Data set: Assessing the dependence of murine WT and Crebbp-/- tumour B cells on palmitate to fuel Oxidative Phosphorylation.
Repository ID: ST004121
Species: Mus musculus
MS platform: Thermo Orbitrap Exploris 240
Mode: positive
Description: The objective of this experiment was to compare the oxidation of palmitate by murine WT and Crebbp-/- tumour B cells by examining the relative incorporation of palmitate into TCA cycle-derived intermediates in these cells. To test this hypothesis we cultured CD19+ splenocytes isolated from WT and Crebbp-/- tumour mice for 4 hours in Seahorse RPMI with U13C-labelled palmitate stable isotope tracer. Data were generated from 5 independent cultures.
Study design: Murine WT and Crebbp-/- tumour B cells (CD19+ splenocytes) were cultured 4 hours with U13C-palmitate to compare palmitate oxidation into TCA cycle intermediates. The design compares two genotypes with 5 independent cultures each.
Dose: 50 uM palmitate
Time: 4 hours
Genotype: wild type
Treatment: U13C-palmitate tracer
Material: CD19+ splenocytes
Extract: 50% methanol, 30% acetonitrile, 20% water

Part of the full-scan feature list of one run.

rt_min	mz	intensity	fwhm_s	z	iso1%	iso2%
15.12	844.776	2.7e5	12	-	-	-
15.12	88.979	1.1e5	5	-	-	-
15.12	85.076	7.9e4	3	-	-	-
15.12	133.079	7.5e4	11	-	-	-
15.12	708.313	6.6e4	9	-	-	-
15.12	101.072	5.0e4	11	-	-	-
15.14	612.839	3.8e5	10	-	-	-
15.14	528.888	3.3e5	11	-	-	-
15.14	885.297	1.7e5	10	-	-	-
15.14	874.305	1.2e5	10	-	-	-
15.14	102.974	1.2e5	12	-	-	-
15.14	510.851	1.1e5	14	-	-	-
15.14	85.221	8.4e4	6	-	-	-
15.14	292.921	8.3e4	11	-	-	-
15.14	781.804	8.1e4	7	-	-	-
15.14	125.071	7.1e4	50	-	-	-
15.14	740.785	7.0e4	12	-	-	-
15.14	667.794	6.5e4	13	-	-	-
15.14	635.322	6.4e4	9	-	-	-
15.15	758.821	1.0e6	9	1	16	-
15.15	853.795	7.7e5	11	1	18	-
15.15	234.925	6.6e5	12	-	-	-
15.15	747.831	4.5e5	9	-	-	-
15.15	274.920	4.2e5	11	-	-	-
15.15	759.323	2.8e5	11	2	58	-
15.15	812.305	2.2e5	13	-	-	-
15.15	718.803	1.9e5	11	-	-	-
15.15	579.866	1.3e5	10	-	-	-
15.15	865.287	1.2e5	8	2	60	-
15.15	128.947	1.2e5	8	-	-	-
15.15	203.085	1.2e5	23	-	-	-
15.15	75.201	1.1e5	6	-	-	-
15.15	541.820	1.0e5	10	-	-	-
15.15	274.896	9.8e4	12	-	-	-
15.15	886.768	9.5e4	11	-	-	-
15.15	234.969	9.2e4	11	-	-	-
15.15	250.949	9.1e4	14	-	-	-
15.15	519.838	9.1e4	9	-	-	-
15.15	591.359	8.9e4	9	-	-	-
15.15	706.842	8.8e4	13	-	-	-
